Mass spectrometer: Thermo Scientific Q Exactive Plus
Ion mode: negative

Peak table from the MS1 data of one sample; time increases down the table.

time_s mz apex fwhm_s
1075 101.9338 1.7e5 16
1075 106.0410 9.4e5 2
1077 84.0090 9.0e5 2
1077 151.9965 2.9e5 7
1078 84.0091 8.4e5 4
1078 142.9676 1.6e5 7
1079 298.0059 3.8e5 28
1079 405.0042 2.0e5 26
1079 145.9836 1.3e5 27
1079 212.9895 1.2e5 28
1080 84.9907 1.1e6 6
1080 151.9965 6.8e5 6
1080 326.9824 3.7e5 8
1080 173.9785 3.7e5 25
1080 258.9950 2.6e5 27
1080 365.9933 2.4e5 27
1080 394.9696 2.4e5 5
1080 433.9806 1.6e5 6
1080 462.9573 1.4e5 5
1080 241.9660 1.1e5 8
1080 139.9446 4.2e5 4
1080 251.9219 2.1e5 3
1080 212.9373 1.7e5 3
1080 96.9594 1.2e5 3
1080 530.9446 9.6e4 5
1081 145.9237 1.1e6 3
1081 101.9809 1.1e6 4
1081 98.9392 1.1e6 3
1081 197.9633 1.1e6 2
1081 141.9238 7.5e5 3
1081 135.8948 6.3e5 3
1081 168.9867 6.0e5 3
1081 102.9321 5.9e5 4
1081 113.9262 4.7e5 3
1081 212.9110 4.6e5 3
1081 93.0094 4.5e5 3
1081 142.9290 4.4e5 3
1081 135.9710 3.7e5 4
1081 98.9491 3.6e5 3
1081 280.8983 3.1e5 3
1081 117.9191 2.9e5 3
1081 132.9002 2.7e5 3
1081 125.9289 2.4e5 3
1081 137.8919 2.3e5 3
1081 109.9339 2.2e5 2
1081 304.9615 2.1e5 3
1081 132.9230 2.1e5 3
1081 248.9732 2.0e5 3
1081 184.9345 2.0e5 2
1081 225.0131 1.8e5 3
1081 372.9488 1.8e5 3
1081 121.0044 1.8e5 3
1081 118.0046 1.8e5 2
1081 124.9968 1.2e5 2
1081 236.9743 9.8e4 3
1082 481.2998 1.2e6 7
1082 293.1795 1.1e6 3
1082 119.9470 1.1e6 3
1082 311.1690 9.0e5 3
1082 479.2840 7.9e5 3
1082 388.2531 6.4e5 3
1082 281.1327 4.7e5 2
1082 294.6197 4.2e5 2
1082 297.1532 2.8e5 4
1082 309.1745 2.8e5 3
1082 141.9677 2.4e5 4
1082 497.2949 2.2e5 6
1082 479.3199 2.1e5 3
1082 390.2689 2.0e5 3
1082 337.2058 1.9e5 4
1082 321.2107 1.9e5 4
1082 256.9975 1.8e5 3
1082 493.3357 1.8e5 4
1082 536.3058 1.6e5 3
1082 433.3455 1.6e5 4
1082 270.9429 1.6e5 5
1082 495.2794 1.4e5 6
1082 119.9075 1.3e5 3
1082 353.2008 1.3e5 4
1082 491.3203 1.2e5 3
1082 746.5395 1.1e5 3
1082 483.3160 1.0e5 5
1082 381.2320 9.7e4 6
1083 104.9539 1.2e6 3
1083 442.8942 9.2e5 2
1083 355.9591 8.3e5 3
1083 287.9716 8.1e5 3
1083 187.9421 6.2e5 11
1083 308.9164 5.9e5 2
1083 170.9444 5.7e5 3
1083 152.9782 5.6e5 31
1083 423.9464 5.4e5 4
1083 240.9290 4.7e5 2
1083 219.9841 4.7e5 9
1083 345.9303 3.9e5 4
1083 794.5332 3.7e5 3
1083 491.9339 3.7e5 4
1083 493.2940 3.5e5 4
1083 533.2923 3.2e5 4
1083 277.9428 3.0e5 2
1083 714.5084 3.0e5 4
1083 220.9658 2.8e5 3
1083 232.9316 2.8e5 12
1083 559.9213 2.7e5 3
1083 108.0066 2.6e5 4
1083 401.9256 2.5e5 4
1083 721.5031 2.4e5 3
1083 467.2783 2.3e5 4
1083 265.9508 2.2e5 5
1083 627.9088 2.1e5 4
1083 172.9414 2.0e5 2
1083 736.4915 1.6e5 3
1083 762.5570 1.5e5 3
1083 229.9374 1.4e5 10
1083 289.8906 1.3e5 2
1083 415.3222 1.1e5 3
1083 288.9534 1.1e5 3
1083 335.1525 1.1e5 2
1083 778.5425 9.6e4 3
1084 328.9042 1.2e6 3
1084 299.9194 1.1e6 3
1084 367.9067 6.5e5 3
1084 796.5597 3.8e5 2
1084 333.9382 3.2e5 4
1084 332.9223 3.2e5 5
1084 810.5747 3.1e5 3
1084 325.9068 2.5e5 2
1084 299.2595 2.5e5 15
1084 509.2901 2.3e5 5
1084 123.9021 2.3e5 5
1084 137.0358 2.3e5 3
1084 469.9135 2.1e5 4
1084 339.9117 1.9e5 2
1084 537.9014 1.5e5 3
1084 621.4378 1.5e5 6
1084 129.9365 1.3e5 5
1084 782.5440 1.2e5 2
1084 483.2735 1.1e5 5
1084 128.9598 1.1e5 4
1084 138.8604 1.0e5 3
1084 549.2877 9.9e4 5
1084 98.9069 9.8e4 6
1084 136.8632 6.3e5 4
1084 173.9264 3.4e5 5
1084 155.8744 3.3e5 4
1084 362.8759 3.0e5 4
1084 258.9162 2.8e5 3
1084 158.9788 1.9e5 3
1084 257.9194 1.8e5 4
1084 157.8723 1.7e5 4
1085 146.9236 6.8e5 6
1085 90.9336 2.6e5 6
1085 148.9189 2.6e5 5
1085 340.8604 1.1e5 4
1085 338.8593 1.1e5 16
1085 89.9258 1.0e5 6
1086 126.8812 5.7e5 6
1086 170.8711 5.2e5 6
1086 128.8782 3.6e5 6
1086 172.8681 3.4e5 6
1086 180.8999 2.8e5 12
1086 390.8708 2.6e5 6
1086 170.8335 1.2e5 4
1086 136.9099 1.1e5 13
1087 215.8688 7.6e5 7
1087 209.8341 6.7e5 4
1087 125.8733 6.2e5 4
1087 201.8023 5.3e5 2
1087 217.8659 5.0e5 7
1087 246.8479 5.0e5 3
1087 244.8509 4.8e5 3
1087 158.8469 3.3e5 3
1087 127.8704 3.3e5 5
1087 94.9251 2.6e5 2
1087 193.8158 2.5e5 2
1087 136.8947 2.4e5 3
1087 257.8196 2.1e5 3
1087 255.8225 2.1e5 3
1087 163.8471 2.1e5 3
1087 161.8500 2.0e5 3
1087 221.9031 1.9e5 3
1087 161.8427 1.8e5 2
1087 248.8450 1.3e5 3
1087 203.8446 1.3e5 2
1087 167.8892 1.3e5 8
1087 166.8333 1.2e5 2
1087 153.8688 1.2e5 2
1087 182.9003 1.0e5 5
1088 165.8920 1.6e5 10
1089 189.8584 3.1e5 7
1089 254.8799 1.8e5 9
1089 256.8769 1.2e5 9
1089 141.8682 9.5e4 7
1089 146.9661 9.1e5 3
1089 187.8613 4.7e5 7
1089 129.9759 2.6e5 47
1090 101.9810 3.4e5 14
1090 197.8901 1.2e5 14
1090 197.9635 1.6e5 9
1091 146.9661 7.9e5 2
1091 146.9388 7.4e5 9
1091 168.9869 1.5e5 19
1093 225.8977 2.2e5 18
1093 206.9730 3.2e5 18
1093 114.9342 1.5e5 21
1093 102.9489 1.5e5 21
1093 212.9374 1.0e5 15
1094 185.9499 1.0e5 15
1095 146.9661 8.6e5 8
1095 117.9288 3.4e5 23
1096 89.0245 8.6e5 13
1096 178.9781 3.7e5 30
1101 117.0194 1.9e5 61
1105 146.9661 9.3e5 5
1107 146.9661 9.6e5 3
1107 89.0245 9.5e5 9
1109 146.9662 9.6e5 2
1110 89.0245 9.0e5 3
1110 89.0246 9.4e5 1
1113 146.9661 9.6e5 8
1114 89.0245 9.6e5 4
1115 89.0246 9.7e5 2
1119 146.9661 8.7e5 5
1122 89.0245 1.0e6 7
1125 146.9661 8.5e5 38
1127 89.0245 1.0e6 3
1130 89.0245 1.1e6 7
1136 89.0245 1.1e6 4
1140 89.0245 1.1e6 5
1145 101.0244 3.0e5 26
1147 91.0037 1.4e5 72
1148 89.0245 1.1e6 8
1148 96.9697 2.3e5 65
1150 116.9286 4.7e5 6
1157 89.0245 1.0e6 4
1160 117.0194 1.7e5 9
1162 116.9286 4.0e5 9
1163 146.9660 4.6e5 3
1163 91.0037 1.4e5 13
1164 89.0245 1.1e6 10
1164 117.0194 1.8e5 10
1171 89.0245 1.2e6 3
1172 117.0193 1.7e5 3
1175 89.0245 1.1e6 6
1177 96.9696 2.3e5 34
1177 117.0194 1.7e5 9
1182 87.0088 1.4e5 91
1184 89.0244 1.1e6 4
1184 96.9696 2.3e5 4
1188 96.9696 2.2e5 5
1193 87.0088 1.4e5 8
1195 89.0244 1.1e6 5
